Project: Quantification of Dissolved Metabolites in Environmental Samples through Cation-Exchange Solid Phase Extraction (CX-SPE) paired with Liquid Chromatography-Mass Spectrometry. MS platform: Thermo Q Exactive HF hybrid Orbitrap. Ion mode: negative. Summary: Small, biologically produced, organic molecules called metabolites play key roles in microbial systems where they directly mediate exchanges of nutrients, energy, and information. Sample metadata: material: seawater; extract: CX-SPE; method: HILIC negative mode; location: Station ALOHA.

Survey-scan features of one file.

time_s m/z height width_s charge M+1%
1130 139.006 7.8e4 41 - -
1130 61.027 5.9e4 24 - -
1131 229.084 6.1e4 21 - -
1131 234.100 5.1e4 6 - -
1131 227.127 4.8e4 37 - -
1133 212.018 6.5e4 51 - -
1133 170.028 5.0e4 36 - -
1134 159.031 7.6e4 11 - -
1137 377.984 4.8e4 35 - -
1138 270.992 1.0e5 12 - -
1138 112.996 6.1e4 10 - -
1138 212.130 5.7e4 13 - -
1138 227.124 4.9e4 21 - -
1139 121.029 1.6e5 246 - -
1139 225.999 4.8e4 11 - -
1139 225.004 4.6e4 11 - -
1143 61.027 5.4e4 16 - -
1146 61.997 2.2e5 7 - -
1146 61.027 5.5e4 24 - -
1148 157.011 4.6e4 39 - -
1149 212.133 5.6e4 23 - -
1151 61.017 1.1e5 25 - -
1152 114.935 7.1e4 16 - -
1152 205.997 6.0e4 14 - -
1153 312.012 7.3e4 76 - -
1157 204.913 7.6e4 208 - -
1157 246.100 6.0e4 26 - -
1157 122.054 5.8e4 7 - -
1160 61.115 1.3e5 12 - -
1163 61.997 2.7e5 5 - -
1163 111.055 2.5e5 32 - -
1163 158.055 6.2e4 10 - -
1163 78.958 5.2e4 192 - -
1163 223.074 4.8e4 24 - -
1163 211.063 4.5e4 18 - -
1163 240.089 4.4e4 89 - -
1164 119.024 2.0e5 31 - -
1164 165.078 1.0e5 28 - -
1165 92.049 1.4e5 114 - -
1165 212.016 6.2e4 16 - -
1166 93.034 1.9e5 52 - -
1166 156.943 5.2e4 23 - -
1167 212.130 6.5e4 12 - -
1167 157.011 5.9e4 22 - -
1168 143.107 1.2e5 333 - -
1168 114.935 7.1e4 11 - -
1169 61.003 6.4e4 8 - -
1171 174.954 8.3e4 24 - -
1171 227.122 5.5e4 33 - -
1171 224.094 5.0e4 40 - -
1171 225.004 5.0e4 17 - -
1173 155.946 5.3e4 15 - -
1176 244.976 1.1e5 14 - -
1176 125.899 6.7e4 27 - -
1177 121.984 4.6e4 8 - -
1178 122.967 3.8e5 383 - -
1178 119.035 4.8e4 39 - -
1182 212.131 6.1e4 17 - -
1184 227.119 6.1e4 20 - -
1185 187.073 4.6e4 16 - -
1186 61.027 5.6e4 29 - -
1186 365.870 4.8e4 8 - -
1187 141.000 1.3e5 43 - -
1187 205.986 7.3e4 16 - -
1187 203.057 6.7e4 20 - -
1187 87.019 6.7e4 107 - -
1187 212.017 5.8e4 25 - -
1190 123.055 3.7e5 54 - -
1190 184.062 1.5e5 10 - -
1190 61.017 1.1e5 13 - -
1190 200.057 9.1e4 22 - -
1190 76.987 8.8e4 10 - -
1190 61.027 6.8e4 45 - -
1190 182.490 6.3e4 15 - -
1190 132.039 6.1e4 33 - -
1190 158.055 5.5e4 11 - -
1190 153.066 5.5e4 23 - -
1190 201.089 5.2e4 7 - -
1190 206.068 4.6e4 8 - -
1190 110.071 4.6e4 44 - -
1190 164.057 4.5e4 12 - -
1191 144.975 1.8e5 380 - -
1191 92.049 1.3e5 105 - -
1191 205.491 9.6e4 19 - -
1191 208.934 8.0e4 112 - -
1192 96.984 1.0e5 161 - -
1193 61.036 5.4e4 59 - -
1194 180.926 5.3e4 25 - -
1195 96.987 4.8e4 158 - -
1196 144.020 4.9e4 8 - -
1196 234.100 4.5e4 22 - -
1204 202.991 4.7e4 16 - -
1209 111.055 3.3e5 89 - -
1209 149.046 3.2e5 41 - -
1209 138.066 3.1e5 88 - -
1209 190.073 2.0e5 24 - -
1209 135.056 1.7e5 19 - -
1209 84.019 1.5e5 19 - -
1209 108.056 1.4e5 88 - -
1209 134.071 1.4e5 16 - -
1209 184.062 1.3e5 20 - -
1209 104.024 1.3e5 5 - -
1209 185.083 1.2e5 21 - -
1209 210.078 1.1e5 19 - -
1209 119.061 1.1e5 22 - -
1209 225.089 1.0e5 11 - -
1209 176.082 8.5e4 22 - -
1209 232.084 8.1e4 14 - -
1209 149.035 8.0e4 20 - -
1209 190.062 7.5e4 9 - -
1209 93.045 7.2e4 17 - -
1209 237.090 6.9e4 16 - -
1209 181.073 6.7e4 7 - -
1209 170.047 5.7e4 22 - -
1209 207.052 4.5e4 14 - -
1209 187.073 4.4e4 15 - -
1209 259.095 4.4e4 15 - -
1210 147.067 3.2e5 87 - -
1210 186.078 3.1e5 84 - -
1210 177.078 2.8e5 22 1 13
1210 166.062 2.4e5 15 - -
1210 198.078 1.9e5 11 - -
1210 96.056 1.8e5 34 - -
1210 173.083 1.5e5 22 - -
1210 174.067 1.3e5 11 - -
1210 117.020 1.3e5 5 - -
1210 151.062 1.2e5 4 - -
1210 137.046 1.1e5 18 - -
1210 191.094 1.1e5 13 - -
1210 147.030 1.1e5 5 - -
1210 142.040 1.1e5 11 - -
1210 204.089 9.7e4 11 - -
1210 203.057 9.2e4 4 - -
1210 168.077 8.8e4 5 - -
1210 174.078 8.7e4 11 - -
1210 97.003 8.6e4 6 - -
1210 255.101 8.0e4 4 - -
1210 95.060 7.1e4 20 - -
1210 199.074 6.9e4 9 - -
1210 211.074 6.7e4 9 - -
1210 114.935 6.6e4 7 - -
1210 188.094 6.2e4 6 - -
1210 139.062 6.1e4 9 - -
1210 197.083 5.2e4 9 - -
1210 230.069 4.8e4 10 - -
1210 127.014 4.7e4 7 - -
1210 125.071 4.7e4 86 - -
1210 61.004 4.6e4 8 - -
1210 194.057 4.6e4 6 - -
1210 186.067 4.5e4 17 - -
1210 124.014 4.4e4 12 - -
1210 223.074 4.4e4 25 - -
1211 212.133 6.6e4 57 - -
1213 370.864 8.4e4 12 - -
1214 141.000 1.2e5 43 - -
1216 101.060 2.8e5 629 - -
1218 350.870 6.4e4 23 - -
1220 129.091 9.3e4 285 - -
1220 116.959 6.0e4 85 - -
1220 61.009 4.6e4 16 - -
1220 134.864 4.5e4 127 - -
1221 183.067 1.1e5 5 - -
1221 241.085 6.8e4 16 - -
1222 61.001 1.4e5 8 - -
1231 61.027 6.5e4 20 - -
1232 173.035 7.4e4 71 - -
1233 232.925 9.3e4 166 - -
1233 146.965 7.2e4 129 - -
1233 506.833 4.7e4 20 - -
1236 157.086 5.1e4 68 - -
1239 61.115 1.3e5 7 - -
1239 114.935 6.3e4 4 - -
1239 212.018 6.0e4 82 - -
1239 61.027 4.7e4 10 - -
1241 218.068 5.5e4 13 - -
1241 416.843 4.6e4 53 - -
1243 244.906 9.8e4 166 - -
1243 330.871 9.1e4 108 - -
1244 61.017 8.5e4 9 - -
1246 114.935 6.5e4 9 - -
1247 211.279 4.9e4 52 - -
1250 169.051 8.6e4 40 - -
1250 192.077 5.5e4 15 - -
1250 137.071 5.2e4 34 - -
1250 172.070 4.9e4 33 - -
1250 109.003 4.5e4 36 - -
1251 144.056 2.2e5 56 - -
1251 164.082 1.0e5 62 - -
1251 196.063 8.5e4 15 - -
1251 115.029 8.0e4 56 - -
1251 232.084 7.2e4 47 - -
1251 182.047 4.7e4 47 - -
1253 89.013 1.7e5 31 - -
1253 133.059 1.2e5 38 - -
1253 156.056 1.0e5 37 - -
1253 219.089 7.0e4 30 - -
1253 114.935 6.7e4 6 - -
1253 188.083 4.7e4 17 - -
1253 231.089 4.4e4 20 - -
1254 107.043 3.7e5 74 - -
1254 118.941 3.1e5 162 - -
1254 189.078 3.1e5 56 - -
1254 187.062 2.9e5 47 - -
1254 161.046 2.6e5 26 - -
1254 160.051 2.4e5 56 - -
1254 173.046 2.2e5 63 - -
1254 146.072 1.8e5 55 - -
1254 216.089 1.7e5 45 - -
1254 228.089 1.2e5 55 - -
1254 161.083 1.1e5 15 - -
1254 203.094 1.0e5 46 - -
1254 200.094 9.4e4 72 - -
1254 199.062 8.4e4 47 - -
1254 172.051 8.2e4 46 - -
1254 135.067 8.0e4 46 - -
1254 242.105 6.8e4 8 - -
1254 155.036 5.5e4 23 - -
1254 215.094 5.4e4 46 - -
1254 153.066 4.6e4 50 - -
1257 166.957 2.1e5 375 - -
1257 137.054 5.7e4 55 - -
1257 61.008 4.5e4 27 - -
1257 251.106 4.5e4 9 - -
1259 101.023 1.5e5 338 - -
1259 227.123 4.8e4 14 - -
1260 114.935 8.1e4 13 - -
1262 115.075 1.7e5 531 - -
1263 244.084 6.9e4 35 - -
1264 165.078 1.2e5 54 - -
1264 158.047 1.0e5 30 - -
1264 176.057 7.4e4 19 - -
1264 147.056 6.7e4 9 - -
1264 174.042 4.5e4 51 - -
1265 121.040 3.6e5 56 - -
1265 172.062 2.1e5 30 - -
1265 133.040 2.1e5 48 - -
1265 108.039 1.2e5 33 - -
1265 146.055 1.1e5 31 - -
1265 117.045 8.2e4 26 - -
1265 217.073 8.0e4 18 - -
1265 94.040 7.0e4 38 - -
1265 143.035 6.2e4 12 - -
1265 197.083 4.8e4 29 - -
1266 141.000 1.1e5 41 - -
1266 122.071 5.4e4 36 - -
1266 188.094 5.2e4 32 - -
1266 218.105 5.1e4 17 - -
1266 178.073 4.8e4 12 - -
1266 222.915 4.7e4 56 - -
1267 102.055 5.4e4 161 - -
1267 93.020 4.5e4 24 - -
1268 96.969 1.5e5 383 - -
1268 115.039 1.1e5 370 - -
1269 101.060 3.0e5 45 - -
1269 61.027 6.1e4 39 - -
1269 212.131 5.8e4 51 - -
1270 440.861 8.9e4 41 - -
1270 139.006 8.1e4 159 - -
1270 114.935 8.0e4 19 - -
1270 173.035 6.6e4 36 - -
1271 61.996 2.6e5 11 - -
1271 61.036 5.4e4 40 - -
1271 229.073 4.5e4 33 - -
1274 202.073 2.4e5 48 - -
1274 96.056 1.7e5 54 - -
1274 205.073 1.6e5 45 - -
1274 160.062 1.2e5 62 - -
1274 243.100 8.7e4 29 - -
1274 162.078 8.5e4 45 - -
1274 220.084 8.3e4 24 - -
1274 241.085 7.9e4 11 - -
1274 207.089 7.1e4 57 - -
1274 229.084 6.8e4 43 - -
1274 226.073 6.5e4 8 - -
1274 108.044 6.2e4 37 - -
1274 185.046 5.9e4 13 - -
1274 148.062 5.7e4 39 - -
1274 246.100 5.4e4 16 - -
1274 258.100 4.9e4 40 - -
1274 160.070 4.9e4 18 - -
1274 234.100 4.7e4 53 - -
1277 61.115 1.5e5 20 - -
1277 61.003 7.3e4 12 - -
1277 228.070 5.2e4 65 - -
1277 211.279 4.6e4 30 - -
1277 96.044 4.5e4 78 - -
1278 149.054 5.7e4 19 - -
1279 84.990 7.2e4 159 - -
1280 109.941 7.0e4 40 - -
1280 125.899 4.7e4 19 - -
1281 94.992 1.9e5 136 - -
1282 268.925 1.3e5 151 - -
1283 193.073 1.3e5 48 - -
1283 61.027 7.6e4 26 - -
1283 256.085 5.2e4 32 - -
1283 178.934 4.7e4 155 - -
1284 127.050 1.8e5 63 - -
1284 100.039 1.6e5 88 - -
1284 84.019 1.5e5 32 - -
1284 201.078 1.5e5 48 - -
1284 188.057 1.3e5 63 - -
1284 180.077 1.0e5 55 - -
1284 99.055 7.6e4 72 - -
1284 240.089 5.6e4 12 - -
1284 164.057 5.0e4 32 - -
1284 139.062 4.6e4 20 - -
1285 294.904 2.9e5 192 - -
1285 137.046 1.0e5 23 - -
1285 436.835 7.9e4 20 - -
1286 132.867 7.5e4 19 - -
1286 151.070 4.5e4 16 - -
1286 93.028 4.4e4 70 - -
1287 90.970 1.6e5 214 - -
1287 139.937 4.4e4 55 - -
1288 61.996 2.9e5 8 - -
1288 129.055 8.1e4 190 - -
1288 230.105 7.6e4 76 - -
1288 141.066 6.5e4 17 - -
1288 84.044 6.1e4 23 - -
1288 286.891 4.7e4 97 - -
1288 347.886 4.5e4 42 - -
1289 334.897 2.4e5 156 - -
1290 114.935 6.6e4 7 - -
1292 135.019 1.0e5 8 - -
1293 85.003 2.2e5 4 - -
